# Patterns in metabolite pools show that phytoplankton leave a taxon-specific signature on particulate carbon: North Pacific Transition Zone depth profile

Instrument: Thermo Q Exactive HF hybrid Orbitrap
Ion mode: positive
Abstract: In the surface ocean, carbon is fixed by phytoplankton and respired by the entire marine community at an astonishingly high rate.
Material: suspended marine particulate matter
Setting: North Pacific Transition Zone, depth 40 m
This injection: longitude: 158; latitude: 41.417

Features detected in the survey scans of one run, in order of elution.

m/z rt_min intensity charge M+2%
173.129 2.10 4.7e4 - -
374.239 2.11 1.5e5 - -
362.207 2.11 5.3e4 - -
206.129 2.13 6.6e4 - -
312.910 2.13 5.0e4 - -
371.243 2.13 4.4e4 - -
314.160 2.13 4.4e4 - -
196.108 2.14 1.5e5 - -
326.844 2.14 1.5e5 - -
192.888 2.14 1.2e5 - -
152.128 2.14 9.6e4 - -
117.103 2.14 6.5e4 - -
286.129 2.14 6.0e4 - -
425.179 2.14 5.2e4 - -
253.191 2.14 5.1e4 - -
472.283 2.14 4.7e4 - -
265.155 2.16 3.7e5 1 -
324.846 2.16 3.4e5 - -
385.111 2.16 3.3e5 1 -
263.143 2.16 3.0e5 1 -
322.848 2.16 2.7e5 - -
453.344 2.16 8.9e4 - -
155.118 2.16 7.5e4 - -
402.137 2.16 6.7e4 - -
346.234 2.16 6.6e4 - -
559.180 2.16 4.2e4 - -
133.086 2.18 1.8e5 - -
302.196 2.18 1.8e5 - -
186.113 2.18 1.6e5 - -
177.113 2.18 1.5e5 - -
154.044 2.18 1.3e5 - -
240.181 2.18 8.2e4 - -
127.033 2.18 7.3e4 - -
160.133 2.18 6.4e4 - -
145.076 2.18 6.2e4 - -
174.113 2.18 6.2e4 - -
340.259 2.18 5.9e4 - -
313.186 2.18 5.7e4 - -
456.885 2.18 4.8e4 - -
150.091 2.18 4.6e4 - -
